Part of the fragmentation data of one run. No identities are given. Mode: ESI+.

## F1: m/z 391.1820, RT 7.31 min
m/e	Intensity %
351.1586	100.0
348.2301	54.6
231.1076	54.0
86.0992	39.1
304.1294	35.0
253.0785	34.4
114.0927	33.8
241.0359	32.6
263.0906	30.2
262.9625	29.6
374.3022	27.3
363.2481	23.1
157.0618	21.9
333.2198	21.3
351.1462	21.1
248.1071	20.8
219.1206	20.2
233.1586	20.2
264.0536	19.6
329.2505	19.0
223.0984	18.6
157.1059	18.4
161.0611	18.4
220.0979	18.4
334.1678	18.4
165.0930	17.8
333.2031	17.8
362.1297	17.2

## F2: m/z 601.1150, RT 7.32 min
m/e	Intensity %
395.0745	100.0
453.1131	84.8
435.1091	83.7
247.0585	37.6
207.0652	31.1
305.1015	29.6
454.1283	19.5
396.0792	16.7
247.0671	15.7
395.0982	13.7
229.0534	12.5
265.1060	10.9
112.1125	10.6
149.0215	8.0
319.1884	7.2
248.0610	7.0
572.7969	7.0
436.1189	6.6
144.0723	6.5
247.1138	6.5
473.2025	6.5
571.2740	6.5
208.0702	6.1
189.0238	6.0
306.1084	6.0
468.1678	6.0
504.0607	5.8
529.2888	5.8

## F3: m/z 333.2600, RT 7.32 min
m/e	Intensity %
234.1862	100.0
152.1090	33.2
96.0446	12.1
178.1188	8.5
178.1290	6.2
235.1988	6.1
235.1856	5.5
251.2134	4.5
315.2809	4.4
124.1080	3.5
109.1050	3.4
124.1164	2.4
153.1063	2.1
233.2030	2.0

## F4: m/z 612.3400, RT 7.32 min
m/e	Intensity %
612.3393	100.0
99.0451	53.6
357.1974	24.9
133.0859	21.9
133.0941	21.3
99.0528	18.8
207.0674	16.5
265.1043	14.6
560.2808	14.0
429.2149	13.3
259.1597	12.7
391.2316	11.7
464.3135	11.4
215.0865	10.8
287.1243	10.8
386.1458	10.4
134.0893	10.0
487.2247	10.0
521.7526	10.0
445.2320	9.7
223.1402	9.5
344.2021	9.3
566.3616	9.3
134.1037	9.1
446.1562	9.1
282.2014	8.9
406.1207	8.9
109.0741	8.7

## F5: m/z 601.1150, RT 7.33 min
m/e	Intensity %
395.0739	100.0
247.0591	91.8
453.1167	82.2
435.1092	63.9
207.0664	52.9
396.0844	33.2
305.0959	20.9
435.1274	20.4
149.0261	18.6
436.1201	16.8
189.0220	16.4
539.2855	15.8
504.7460	11.7
377.2820	10.5
287.0912	10.4
572.2831	9.5
454.1295	9.2
229.0514	9.0
494.2720	9.0
583.3116	9.0
584.2961	8.5
436.0940	8.0
248.0600	7.9
473.9931	7.0
480.8325	6.0
415.2060	5.8
265.1068	5.7
437.1564	5.7

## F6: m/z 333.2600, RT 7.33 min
m/e	Intensity %
234.1862	100.0
152.1083	36.0
235.1891	13.7
96.0455	9.6
154.1196	4.6
124.1107	3.9
178.1236	3.6
153.1129	3.6
124.1185	3.0
251.2160	2.7
315.2794	2.7
84.0497	2.6
259.2214	2.2
109.1055	2.2
93.0757	2.2
206.1895	2.2

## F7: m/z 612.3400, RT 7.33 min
m/e	Intensity %
612.3486	100.0
99.0461	75.6
509.3352	22.9
215.0880	21.2
357.1919	17.7
100.0492	15.2
357.2072	13.8
231.1039	13.3
265.1100	12.8
241.1487	10.5
149.0275	10.1
559.1972	9.6
113.1008	9.4
253.0663	9.4
508.1485	9.2
474.1203	8.9
143.0771	8.7
208.0760	8.7
570.2014	8.5
465.2781	8.4
133.0915	8.2
259.1196	8.0
348.0980	8.0
395.1693	7.8
265.1008	7.6
358.1935	7.5
478.2196	7.5
531.3140	7.5

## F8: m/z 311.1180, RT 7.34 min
m/e	Intensity %
135.0833	100.0
294.1962	63.4
121.0697	55.4
183.0201	51.8
144.1017	49.1
227.1122	43.7
224.0762	42.9
119.0895	40.2
171.1133	39.3
211.1135	39.3
157.0999	36.6
155.0877	35.7
209.0836	34.8
139.1120	33.0
268.1341	33.0
189.0118	30.4
153.0283	29.5
182.1281	28.6
91.0573	26.8
184.0228	25.9
251.1078	25.9
117.0707	25.0
149.0238	25.0
265.1683	25.0
277.1630	25.0
149.1344	24.1
208.9538	24.1
237.1376	24.1

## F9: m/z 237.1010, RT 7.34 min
m/e	Intensity %
175.0577	100.0
163.0571	78.9
149.0396	75.6
157.1022	71.3
149.0471	65.5
171.1172	59.5
150.0511	49.5
190.0816	44.2
148.0352	32.2
143.0924	29.1
163.0658	25.9
162.0482	25.4
186.1446	21.7
157.1095	18.9
105.0692	17.7
177.0731	16.2
158.1116	13.0
142.0804	12.3
185.9952	11.5
169.1096	11.2
135.0243	10.8
73.0666	10.5
151.0515	10.5
105.0397	10.1
176.0592	9.8
195.1042	9.6
96.0811	9.2
194.1033	9.0

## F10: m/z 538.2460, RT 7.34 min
m/e	Intensity %
265.1088	100.0
207.0652	17.7
261.0921	11.7
266.1117	10.0
467.1012	9.1
256.1573	8.0
149.0255	5.6
538.2499	5.3
238.1470	4.4
207.0785	4.1
189.0549	4.1
180.1080	4.0
301.1100	2.9
504.8306	2.4
279.0898	2.4

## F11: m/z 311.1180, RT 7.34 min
m/e	Intensity %
91.0533	100.0
81.0704	92.7
189.0056	80.4
296.1279	66.8
197.1335	65.4
293.2209	64.1
109.1043	57.2
123.9683	57.2
163.1211	57.2
105.0679	55.9
201.1660	55.9
125.1046	54.5
297.2376	53.2
159.1120	50.4
240.0779	50.4
127.1186	49.1
254.0844	47.7
183.1365	45.0
229.9810	45.0
223.0969	43.6
296.0653	43.6
265.1612	42.3
119.0939	39.5
235.1896	39.5
107.0839	38.2
121.0994	38.2
151.0085	38.2
145.1015	36.8

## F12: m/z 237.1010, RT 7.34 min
m/e	Intensity %
175.0581	100.0
149.0408	69.9
150.0536	59.0
163.0590	53.8
157.1039	50.6
171.1164	38.0
148.0355	28.9
171.1234	27.2
161.0429	21.0
164.0661	16.6
222.1334	15.3
143.0858	12.8
150.0444	12.4
190.0781	11.8
222.1205	10.7
105.0669	10.6
134.0210	9.6
142.0778	9.6
142.0852	9.5
162.0530	9.5
125.0356	9.4
179.0874	9.3
132.1516	9.1
186.1366	9.0
185.9916	8.8
109.1111	8.7
186.1500	7.9
191.1003	7.9

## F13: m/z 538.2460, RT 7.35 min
m/e	Intensity %
265.1087	100.0
266.1091	11.9
207.0629	9.4
261.0827	8.7
467.1043	7.5
207.0739	7.2
261.0940	5.7
256.1626	5.6
493.3210	5.4
410.1707	3.7
301.1130	3.7
498.1942	3.3
189.0557	3.2
340.1210	3.1
301.1289	2.9
72.0844	2.6
266.1263	2.6
392.0576	2.4
156.0735	2.3
198.1120	2.3
521.3326	2.2
149.0300	2.2

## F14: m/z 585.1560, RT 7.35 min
m/e	Intensity %
265.1060	100.0
539.3669	73.2
465.7213	71.1
147.0675	62.9
322.0779	60.8
568.3609	60.8
247.0702	51.5
149.0273	50.7
567.3342	46.4
303.1857	43.3
454.1913	43.3
543.1526	41.2
229.0541	41.2
522.2532	39.2
415.6595	37.1
503.1581	35.0
301.1911	34.0
315.1930	34.0
461.8278	32.0
568.3372	32.0
200.1243	30.9
245.1874	30.9
542.7792	30.9
274.1027	29.9
202.1291	28.9
204.1110	28.9
231.1146	28.9
451.1270	28.9

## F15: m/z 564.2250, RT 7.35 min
m/e	Intensity %
265.1088	100.0
207.0661	79.6
149.0246	47.0
266.1133	6.9
208.0764	5.2
323.1628	4.4
454.2169	4.1
189.0583	4.0
208.0675	3.9
547.2798	3.0
547.4244	3.0
220.1283	2.7
332.0380	2.7
351.1583	2.6
323.1410	2.6
425.1852	2.6
117.0885	2.5
331.2305	2.5
437.7343	2.5
546.3594	2.1
150.0297	2.1
258.1304	2.1
434.7498	2.1
93.0414	2.0

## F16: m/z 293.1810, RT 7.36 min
m/e	Intensity %
128.0672	100.0
279.0928	91.6
85.0687	79.8
79.0539	58.0
95.0494	48.4
93.9974	47.1
161.0606	45.4
266.1187	42.9
157.1069	42.0
143.0343	40.3
115.0170	39.5
177.1262	39.5
143.0769	39.5
105.0704	36.2
173.1310	36.2
91.0515	35.3
117.0683	35.3
261.0857	34.5
107.0502	32.8
109.1123	31.9
131.0503	31.9
137.1316	30.3
262.0829	30.3
149.1032	27.7
107.0879	26.1
123.0882	26.1
235.1515	26.1
159.1199	25.2

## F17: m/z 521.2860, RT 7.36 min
m/e	Intensity %
265.1077	100.0
377.2404	56.8
281.0992	51.6
247.1029	49.7
211.1051	41.8
356.0799	40.5
149.0240	36.0
255.1189	36.0
207.0657	32.1
481.2144	30.7
172.1263	29.4
280.0892	27.4
292.2383	27.4
234.1102	26.8
114.0671	24.8
229.0446	24.8
443.2854	24.8
127.0806	24.2
412.7439	23.5
93.0700	22.9
335.2131	22.9
485.2691	22.9
456.3200	21.6
242.1797	20.3
308.1361	20.3
423.2097	20.3
72.0379	19.6
284.1471	19.6

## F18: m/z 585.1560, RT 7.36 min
m/e	Intensity %
329.0851	100.0
369.1706	81.6
265.1033	69.0
247.0575	59.2
354.0974	54.4
453.1558	53.4
133.0867	52.4
217.1170	52.4
259.1423	52.4
265.1139	45.5
200.0595	44.7
149.0240	42.7
254.1810	41.7
516.3436	39.8
557.2797	38.8
319.2396	37.9
564.3564	37.9
566.3903	37.9
243.1080	35.9
368.9719	34.0
544.3074	34.0
85.0679	32.0
362.2644	32.0
409.4028	32.0
435.2423	31.1
503.8237	31.1
397.0463	30.1
113.0124	29.1

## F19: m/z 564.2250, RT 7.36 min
m/e	Intensity %
265.1079	100.0
207.0660	98.3
149.0233	72.2
323.1581	13.5
208.0700	11.9
117.0892	6.8
394.1992	5.7
266.1009	5.2
189.0574	5.0
266.1242	4.9
419.2100	4.8
189.0664	4.6
266.1116	4.5
393.1919	4.4
150.0309	4.4
323.1382	3.7
413.1249	3.5
472.8597	3.1
547.3276	3.1
518.2942	2.9
228.1583	2.7
341.1144	2.6
471.1335	2.6
518.2642	2.5
229.0380	2.5
273.1028	2.3
471.1835	2.3
345.4263	2.3

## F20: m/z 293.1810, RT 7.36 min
m/e	Intensity %
161.0591	100.0
93.0743	38.3
279.1021	38.3
147.0827	36.2
262.0921	29.8
145.0630	29.4
133.1046	28.5
95.0505	28.2
119.0836	26.0
145.0745	22.1
235.0994	22.1
251.0973	22.1
145.1043	21.7
159.0954	21.7
81.0366	20.0
205.0840	18.3
107.0540	17.9
133.0653	17.9
117.0708	17.4
79.0518	17.0
107.0855	17.0
135.0194	17.0
113.0604	16.6
159.0738	16.2
250.0803	15.7
130.0583	15.3
219.0974	14.5
235.1210	14.0

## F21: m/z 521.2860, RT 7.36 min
m/e	Intensity %
215.0577	100.0
89.0617	90.0
356.0802	89.9
266.1082	85.7
229.1353	81.4
247.0965	81.4
325.9865	81.4
207.0632	77.1
312.1579	75.7
356.0928	71.6
405.1682	70.0
123.1253	65.7
265.0994	64.3
461.1443	62.9
269.1637	57.1
225.1143	55.7
459.2943	55.7
243.1639	54.3
482.2141	54.3
480.2789	52.8
185.1004	51.4
254.1167	50.0
216.1252	48.5
281.0951	48.5
305.0903	48.5
354.0153	48.5
397.1295	48.5
336.8983	47.1

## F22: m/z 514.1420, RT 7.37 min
m/e	Intensity %
207.0688	100.0
367.1162	76.0
266.1006	49.6
133.0945	30.4
266.1197	30.3
267.1115	28.5
251.0617	24.4
247.0607	24.0
149.0252	23.7
123.1276	23.3
171.0092	22.2
395.0816	21.7
87.0453	21.4
438.1066	21.4
229.0525	20.6
408.0793	20.3
233.1293	19.9
422.2905	19.9
163.0422	19.2
470.3357	16.9
341.2027	16.1
112.1218	15.8
327.1142	15.8
341.1610	15.0
333.0974	14.6
253.1721	14.3
167.0717	13.9
305.1868	13.9

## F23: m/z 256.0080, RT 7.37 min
m/e	Intensity %
213.1586	100.0
197.1092	81.0
199.1315	64.8
158.0981	61.9
223.1390	56.2
198.1330	54.3
211.1128	51.4
157.1054	47.6
194.1037	46.6
185.1214	40.0
91.0565	35.2
93.0758	31.4
221.0988	31.4
227.1772	31.4
129.0723	30.5
162.1379	28.6
109.0656	27.6
131.0895	27.6
183.0506	26.7
181.0196	25.7
199.1408	25.7
206.1165	25.7
163.1534	24.8
168.0948	24.8
85.0947	23.8
161.1293	22.8
239.1763	22.8
140.9524	21.9

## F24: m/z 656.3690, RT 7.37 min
m/e	Intensity %
99.0478	100.0
133.0890	89.8
391.2383	72.9
133.0824	58.4
348.7184	56.3
639.3425	49.9
390.1352	46.0
143.1073	45.2
357.1900	38.8
55.0136	36.4
402.2167	34.1
360.2155	33.3
415.4786	32.5
620.2228	32.5
368.8242	31.7
402.1969	31.7
527.2936	30.9
398.2009	29.3
179.1523	27.7
341.1613	27.7
535.2504	27.7
579.3151	27.7
406.2226	26.9
436.2359	26.9
215.0681	26.1
429.3538	26.1
638.2026	26.1
622.3467	25.4

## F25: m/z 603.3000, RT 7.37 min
m/e	Intensity %
215.0945	100.0
207.0660	75.9
585.3254	25.4
469.0753	23.0
157.0516	22.2
437.8744	19.3
379.2970	15.9
523.6850	15.9
305.1815	15.3
391.1954	14.0
279.1276	13.5
395.1200	13.0
149.0207	12.7
294.1645	12.4
363.0767	11.4
149.0266	11.2
586.3945	11.1
265.1074	10.6
363.0602	10.0
545.7573	10.0
562.2847	10.0
156.1468	9.8
382.1073	9.8
196.1400	9.5
208.0744	9.5
379.1555	9.5
382.2000	9.5
551.8540	9.5

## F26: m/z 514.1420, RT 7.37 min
m/e	Intensity %
514.1497	100.0
265.1087	77.3
367.1169	59.7
309.0769	47.0
149.0250	41.6
267.1144	40.4
207.0662	37.4
247.0604	36.5
257.1318	26.8
189.0531	25.2
283.0860	25.2
367.1065	24.5
266.1212	24.0
289.1526	23.5
185.1323	19.7
231.1169	19.7
367.1356	19.6
83.0496	19.3
131.0780	19.3
503.2935	19.3
394.1152	17.2
437.0867	17.2
497.2306	16.8
456.1829	16.4
202.1171	15.9
327.0549	15.9
355.1967	15.9
162.1454	15.5

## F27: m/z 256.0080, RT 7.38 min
m/e	Intensity %
199.1355	100.0
113.0117	80.2
213.1519	72.5
145.1013	63.4
182.1018	63.4
185.0755	60.8
240.1692	56.9
95.0908	53.1
231.1247	46.6
132.0860	45.3
212.1170	44.0
142.1207	40.1
240.1796	40.1
198.1379	38.8
104.0664	36.2
169.1119	36.2
241.1324	36.2
184.1102	32.4
241.1825	32.4
185.1264	31.1
198.1279	31.1
199.1420	31.1
168.0951	29.8
185.1163	29.8
205.0105	29.8
171.1081	28.5
171.0736	27.2
214.1556	27.2

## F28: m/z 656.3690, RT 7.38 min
m/e	Intensity %
656.3635	100.0
99.0430	49.9
460.6831	28.2
421.1104	27.9
619.3966	25.2
600.8427	21.5
231.1293	21.1
627.3564	21.1
133.0907	20.1
104.0855	19.2
557.2029	18.4
527.2921	18.1
575.2050	17.7
640.3676	17.7
638.2342	16.9
568.3870	16.6
391.2386	16.2
295.1549	15.8
89.0612	15.7
621.8298	15.1
133.0832	14.7
514.7377	14.7
242.1509	13.5
315.1197	13.5
551.8137	13.5
265.1233	13.2
268.0404	12.0
372.7409	12.0

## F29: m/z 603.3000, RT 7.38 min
m/e	Intensity %
207.0662	100.0
215.0936	90.2
265.1080	34.0
469.0956	33.3
333.2763	27.7
149.0241	20.7
135.0871	20.1
207.0820	18.6
431.3286	16.7
262.1698	14.9
116.1050	14.4
289.1171	13.6
426.2080	13.1
563.2521	12.7
364.2105	12.3
586.2728	12.3
297.0984	11.2
585.3793	11.2
421.1396	11.0
140.0766	11.0
245.1300	11.0
163.0808	10.7
235.1402	10.5
87.0441	9.7
352.1204	9.4
440.1927	9.4
252.1219	9.2
469.7165	8.9

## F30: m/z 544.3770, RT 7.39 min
m/e	Intensity %
425.2348	100.0
544.3722	54.8
207.0633	48.0
149.0263	45.2
207.0737	37.3
297.0455	35.6
372.2345	34.6
235.1335	27.9
424.1297	27.6
117.0951	27.2
216.0079	25.5
413.1098	23.6
173.1300	23.1
528.2779	23.1
297.1677	22.6
192.1470	22.1
133.0918	21.2
485.2631	21.2
526.3448	21.2
177.1068	20.7
363.1092	20.2
500.1086	20.2
364.0874	19.7
99.0512	19.3
103.0749	19.3
137.0962	19.3
503.3264	19.3
421.9633	18.8

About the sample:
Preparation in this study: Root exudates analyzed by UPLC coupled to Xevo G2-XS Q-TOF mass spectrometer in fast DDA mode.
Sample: run type: pooled QC
Project: CoverCrop RootExudates LCMS/MS DDA
MassIVE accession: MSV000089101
